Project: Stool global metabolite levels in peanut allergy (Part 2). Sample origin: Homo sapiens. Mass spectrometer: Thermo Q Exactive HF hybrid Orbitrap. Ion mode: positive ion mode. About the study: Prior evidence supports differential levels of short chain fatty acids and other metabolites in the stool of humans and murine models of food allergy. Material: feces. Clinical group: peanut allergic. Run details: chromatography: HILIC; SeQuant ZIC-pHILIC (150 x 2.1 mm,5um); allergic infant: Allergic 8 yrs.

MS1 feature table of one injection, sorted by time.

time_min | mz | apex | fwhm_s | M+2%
12.13 | 266.1148 | 1.5e5 | 15 | -
12.13 | 255.1351 | 1.5e5 | 15 | -
12.13 | 340.1848 | 1.2e5 | 13 | -
12.15 | 144.9825 | 3.5e5 | 23 | -
12.15 | 136.0972 | 2.3e5 | 18 | -
12.15 | 150.0767 | 1.8e5 | 6 | -
12.15 | 268.1414 | 1.8e5 | 16 | -
12.15 | 117.0663 | 1.8e5 | 13 | -
12.15 | 176.1449 | 1.5e5 | 5 | -
12.15 | 356.2200 | 1.4e5 | 13 | -
12.15 | 365.1071 | 1.2e5 | 13 | -
12.17 | 176.0564 | 2.8e5 | 16 | -
12.17 | 239.1378 | 2.4e5 | 14 | -
12.17 | 268.1388 | 2.1e5 | 21 | -
12.20 | 356.2161 | 1.7e5 | 14 | -
12.22 | 176.1448 | 4.7e5 | 19 | -
12.22 | 176.0601 | 3.6e5 | 5 | -
12.22 | 280.1402 | 2.7e5 | 26 | -
12.22 | 199.0877 | 1.7e5 | 4 | -
12.22 | 286.6405 | 1.3e5 | 14 | -
12.22 | 159.1124 | 1.2e5 | 20 | -
12.22 | 106.0700 | 1.2e5 | 14 | -
12.24 | 72.0816 | 4.4e5 | 179 | -
12.24 | 280.1376 | 2.3e5 | 23 | -
12.24 | 208.1188 | 1.4e5 | 14 | -
12.26 | 249.1091 | 1.5e5 | 18 | -
12.28 | 176.0609 | 6.4e5 | 12 | -
12.28 | 165.0886 | 2.1e5 | 48 | -
12.28 | 249.1068 | 1.5e5 | 21 | -
12.28 | 159.0402 | 1.2e5 | 13 | -
12.30 | 351.1999 | 4.8e5 | 12 | -
12.30 | 205.0821 | 2.0e5 | 7 | -
12.30 | 214.0812 | 1.4e5 | 12 | -
12.30 | 175.5488 | 1.3e5 | 15 | -
12.30 | 176.6600 | 1.2e5 | 13 | -
12.33 | 351.1971 | 5.0e5 | 11 | -
12.33 | 136.0973 | 3.1e5 | 17 | -
12.33 | 279.6299 | 2.8e5 | 15 | -
12.33 | 373.1785 | 2.6e5 | 12 | -
12.33 | 373.1823 | 2.5e5 | 11 | -
12.33 | 164.0921 | 2.3e5 | 41 | -
12.33 | 152.1287 | 2.0e5 | 16 | -
12.33 | 258.1367 | 1.7e5 | 17 | -
12.33 | 214.0830 | 1.5e5 | 12 | -
12.33 | 214.0592 | 1.5e5 | 17 | -
12.33 | 294.1163 | 1.5e5 | 11 | -
12.33 | 338.1688 | 1.4e5 | 35 | -
12.33 | 114.0552 | 1.2e5 | 15 | -
12.33 | 86.0970 | 1.2e5 | 12 | -
12.33 | 175.1088 | 1.2e5 | 9 | -
12.35 | 272.6349 | 5.3e5 | 12 | -
12.35 | 185.1145 | 3.3e5 | 11 | -
12.35 | 70.0659 | 2.7e5 | 13 | -
12.35 | 230.1872 | 2.6e5 | 5 | -
12.35 | 133.0977 | 2.0e5 | 13 | -
12.35 | 279.6328 | 1.9e5 | 13 | -
12.35 | 114.0556 | 1.4e5 | 16 | -
12.35 | 219.0385 | 1.3e5 | 16 | -
12.35 | 212.1747 | 1.3e5 | 28 | -
12.35 | 160.0738 | 1.2e5 | 12 | -
12.35 | 214.0899 | 1.2e5 | 17 | -
12.37 | 257.6373 | 6.6e5 | 14 | -
12.37 | 272.6372 | 3.9e5 | 15 | -
12.37 | 214.0916 | 1.6e5 | 44 | -
12.37 | 146.9808 | 1.4e5 | 9 | -
12.37 | 338.1721 | 1.3e5 | 13 | -
12.37 | 294.1195 | 1.3e5 | 15 | -
12.40 | 245.1135 | 7.2e5 | 12 | -
12.40 | 219.0981 | 2.8e5 | 7 | -
12.40 | 205.0822 | 2.3e5 | 12 | -
12.40 | 219.0370 | 1.3e5 | 16 | -
12.40 | 248.1593 | 1.3e5 | 9 | -
12.40 | 186.7568 | 1.2e5 | 13 | -
12.42 | 366.1775 | 2.7e5 | 49 | -
12.42 | 193.0086 | 1.9e5 | 17 | -
12.42 | 242.1232 | 1.3e5 | 13 | -
12.42 | 131.0344 | 1.2e5 | 14 | -
12.42 | 360.1515 | 1.2e5 | 32 | -
12.44 | 193.0090 | 1.5e5 | 11 | -
12.46 | 102.1283 | 3.2e5 | 22 | -
12.46 | 223.1375 | 2.8e5 | 14 | -
12.46 | 246.1549 | 2.5e5 | 12 | -
12.46 | 232.1646 | 2.3e5 | 17 | -
12.46 | 168.0681 | 2.2e5 | 7 | -
12.46 | 242.1257 | 1.3e5 | 20 | -
12.48 | 171.0266 | 4.4e5 | 12 | -
12.48 | 167.9896 | 3.2e5 | 6 | -
12.48 | 148.0718 | 2.9e5 | 5 | -
12.48 | 234.0761 | 2.9e5 | 28 | -
12.48 | 163.1332 | 2.6e5 | 214 | -
12.48 | 166.1078 | 1.9e5 | 28 | -
12.48 | 345.1648 | 1.2e5 | 7 | -
12.50 | 365.1071 | 1.2e5 | 19 | -
12.52 | 366.1740 | 3.2e5 | 45 | -
12.52 | 232.1662 | 2.8e5 | 14 | -
12.52 | 246.1571 | 1.9e5 | 18 | -
12.55 | 204.0981 | 3.7e5 | 15 | -
12.55 | 160.1336 | 3.4e5 | 32 | -
12.55 | 266.1288 | 2.2e5 | 16 | -
12.55 | 359.1793 | 1.8e5 | 15 | -
